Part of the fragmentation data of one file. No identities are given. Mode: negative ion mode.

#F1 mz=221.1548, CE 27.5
221.1548(1000)
59.0138(20)

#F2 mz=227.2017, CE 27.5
227.2017(1000)

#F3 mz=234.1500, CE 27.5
234.1500(1000)
59.0138(12)
219.1261(5)

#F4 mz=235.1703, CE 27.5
235.1703(1000)
59.0139(32)

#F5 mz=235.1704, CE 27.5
235.1705(1000)
59.0139(209)
104.9604(23)

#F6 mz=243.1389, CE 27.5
213.1287(1000)
243.1389(406)
227.1078(63)

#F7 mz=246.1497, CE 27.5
246.1499(1000)
96.9597(10)
79.0027(5)

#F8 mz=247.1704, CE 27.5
247.1704(1000)

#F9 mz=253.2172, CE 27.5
253.2173(1000)
59.0138(18)
193.0716(6)

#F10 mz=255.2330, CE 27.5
255.2331(1000)
237.2226(5)

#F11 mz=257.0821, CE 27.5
213.0922(1000)
257.0819(187)

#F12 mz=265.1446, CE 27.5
221.1548(1000)
265.1447(448)

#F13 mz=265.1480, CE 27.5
265.1479(1000)
96.9601(827)

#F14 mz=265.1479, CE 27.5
265.1479(1000)
96.9601(793)

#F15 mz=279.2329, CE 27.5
279.2329(1000)
59.0139(5)

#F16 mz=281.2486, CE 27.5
281.2487(1000)

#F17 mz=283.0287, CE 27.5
201.0257(1000)
59.0139(917)
157.0358(148)

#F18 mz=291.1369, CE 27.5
104.8982(1000)
112.1333(993)
54.0468(735)

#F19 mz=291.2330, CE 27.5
291.2329(1000)
59.0137(36)
234.1095(20)

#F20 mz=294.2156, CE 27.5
294.2155(1000)
222.1585(118)
186.1220(48)
185.1179(32)
237.1082(32)
279.1013(31)
207.2366(26)
126.1010(24)
82.0978(21)

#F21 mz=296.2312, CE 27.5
296.2313(1000)
278.2208(207)
196.1423(143)
195.1388(80)

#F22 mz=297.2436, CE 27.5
297.2437(1000)
183.0123(50)

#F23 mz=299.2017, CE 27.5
299.2018(1000)

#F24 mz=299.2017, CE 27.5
299.2016(1000)
227.1071(15)
59.0137(5)

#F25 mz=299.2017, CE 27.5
299.2018(1000)

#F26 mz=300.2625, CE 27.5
300.2624(1000)
224.2099(290)
268.2001(286)
254.2569(32)
223.2063(27)
271.0679(18)
126.9919(17)

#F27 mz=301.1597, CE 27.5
301.1586(1000)
286.1345(31)
257.1909(26)
217.0714(11)
243.7728(6)
257.3057(6)

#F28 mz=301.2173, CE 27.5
301.2173(1000)
151.0033(6)

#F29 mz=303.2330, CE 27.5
303.2330(1000)

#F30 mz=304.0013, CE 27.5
303.9977(1000)
59.0141(842)
111.9026(745)
61.9882(710)
294.0813(693)
54.9121(576)

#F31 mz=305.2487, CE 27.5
305.2487(1000)
59.0139(61)

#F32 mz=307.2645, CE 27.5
307.2646(1000)
149.8086(6)

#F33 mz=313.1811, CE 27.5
313.1811(1000)
298.0479(6)

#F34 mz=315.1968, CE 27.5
315.1968(1000)

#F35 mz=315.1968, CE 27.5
315.1967(1000)
243.1380(17)

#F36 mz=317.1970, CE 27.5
317.2001(1000)
257.1758(792)
255.1964(329)
211.1706(284)
209.1911(258)
59.0138(196)
237.1864(90)
299.1862(70)
151.0037(55)
219.1760(47)

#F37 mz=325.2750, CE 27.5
325.2743(1000)
249.2227(186)
183.0121(171)
293.2124(129)
184.0198(39)
307.2647(15)
323.2608(14)
170.0047(8)

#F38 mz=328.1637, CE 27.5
313.1403(1000)
328.1637(906)
298.1170(83)
312.1365(46)

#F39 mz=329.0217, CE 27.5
187.0099(1000)
159.0149(825)
59.0138(299)
329.0223(169)
201.0256(132)
143.0204(91)
170.9783(90)
117.0045(69)

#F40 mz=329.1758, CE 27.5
329.1760(1000)
314.1535(7)
257.1178(6)

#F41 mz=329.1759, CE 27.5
329.1759(1000)
243.1026(13)
314.1530(7)

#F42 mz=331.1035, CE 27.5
331.1060(1000)
193.0505(496)
125.0248(153)
289.0933(132)
99.0450(116)
59.0139(113)
83.0139(106)
205.0718(45)
73.0295(41)
71.0136(40)
167.0344(39)
179.0343(37)
111.0451(35)
137.0240(34)
109.0294(33)
151.0399(33)
235.0602(33)
95.0501(30)

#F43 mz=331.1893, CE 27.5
249.1860(1000)
331.1898(565)
59.0138(282)

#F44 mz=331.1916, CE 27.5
331.1917(1000)
299.1676(6)

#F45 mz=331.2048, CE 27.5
59.0138(1000)
228.7666(856)
172.8288(721)
102.0812(711)
309.9590(678)
69.9096(567)

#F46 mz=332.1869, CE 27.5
246.1499(1000)
332.1870(305)

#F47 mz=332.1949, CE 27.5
314.1844(1000)
332.1949(564)

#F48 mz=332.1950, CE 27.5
314.1844(1000)
332.1949(704)

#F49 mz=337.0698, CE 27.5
337.0720(1000)
139.0398(883)
111.7840(279)
91.8037(249)
151.5183(245)
59.0138(242)
73.7380(227)
60.5555(207)
52.6803(200)

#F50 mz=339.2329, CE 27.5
163.1128(1000)
339.2328(569)

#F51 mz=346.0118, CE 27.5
61.9884(1000)
204.0002(460)
59.0139(163)
202.0274(83)
203.0234(77)

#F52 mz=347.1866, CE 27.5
317.1758(1000)
347.1866(717)

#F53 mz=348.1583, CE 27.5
348.1571(1000)
102.0227(123)
63.0357(97)
52.9947(90)

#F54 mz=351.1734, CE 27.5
315.1968(1000)

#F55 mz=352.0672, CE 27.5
61.9884(1000)

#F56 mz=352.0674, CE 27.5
61.9884(1000)

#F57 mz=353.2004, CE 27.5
353.2003(1000)
96.9600(459)
73.1126(23)
114.5784(22)
162.3664(20)
231.0024(20)

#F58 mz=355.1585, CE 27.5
116.9286(1000)
355.1583(963)
99.9260(623)
115.9205(205)
100.9337(104)
74.0246(63)
284.7914(45)
170.8503(43)

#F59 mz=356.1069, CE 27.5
356.1071(1000)
162.0278(928)
161.0244(753)
136.0486(211)
135.0453(188)
180.0385(110)
179.0352(75)
133.0296(68)
134.0327(68)

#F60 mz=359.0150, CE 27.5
217.0031(1000)
59.0139(875)
174.9925(404)
201.0257(300)
359.0151(236)
157.0354(52)

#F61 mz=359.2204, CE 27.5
277.2171(1000)
359.2212(626)
277.1817(231)
59.0137(191)
233.1909(89)
311.9232(41)

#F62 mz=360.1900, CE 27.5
360.1902(1000)
315.1558(758)
345.1663(489)
330.1794(290)
314.1507(108)
218.0907(84)
217.0859(81)
230.0907(77)
300.1326(57)
342.1436(34)
244.1068(31)

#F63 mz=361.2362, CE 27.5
279.2330(1000)
361.2365(412)
59.0139(145)

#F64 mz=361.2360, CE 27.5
279.2330(1000)
361.2362(450)
59.0138(149)

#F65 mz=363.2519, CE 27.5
363.2520(1000)
315.2309(132)
295.2644(122)
347.2208(47)
313.2154(30)
335.2560(28)
333.2414(13)
287.1982(8)
345.2397(7)
279.1948(6)

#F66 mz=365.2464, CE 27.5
92.4529(1000)
328.0886(942)
234.0998(839)
56.4260(723)
65.7727(719)
55.4726(695)
52.1541(690)

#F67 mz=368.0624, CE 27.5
61.9884(1000)
305.0662(50)

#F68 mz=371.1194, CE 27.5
191.0562(1000)

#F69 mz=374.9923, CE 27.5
217.0030(1000)
59.0138(698)
174.9924(502)
374.9921(271)

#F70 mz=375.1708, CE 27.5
317.2124(1000)
375.1713(681)
299.2015(93)
271.2059(74)

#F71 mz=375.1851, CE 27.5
359.1538(1000)
291.0912(919)
375.1849(178)
159.0846(94)

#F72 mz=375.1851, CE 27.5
359.1539(1000)
291.0912(941)
375.1852(177)
159.0848(101)

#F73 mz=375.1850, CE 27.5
359.1539(1000)
291.0912(873)
375.1853(196)
159.0846(101)

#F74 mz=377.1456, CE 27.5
171.1027(1000)
215.0927(981)
141.0922(810)
377.1486(584)
257.1029(537)
317.1242(463)
153.0920(452)
59.0138(341)
197.0821(176)
185.0823(163)
287.1135(154)
135.0813(134)
123.0816(87)
85.0295(81)
73.0294(75)
183.1031(75)
333.1710(69)
175.1133(67)

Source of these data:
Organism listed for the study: Taxus wallichiana var. chinensis
Instrument: Q Exactive
Title: Reference metabolome of Taxus wallichiana var. chinensis, several tissues, redundant spectra removed
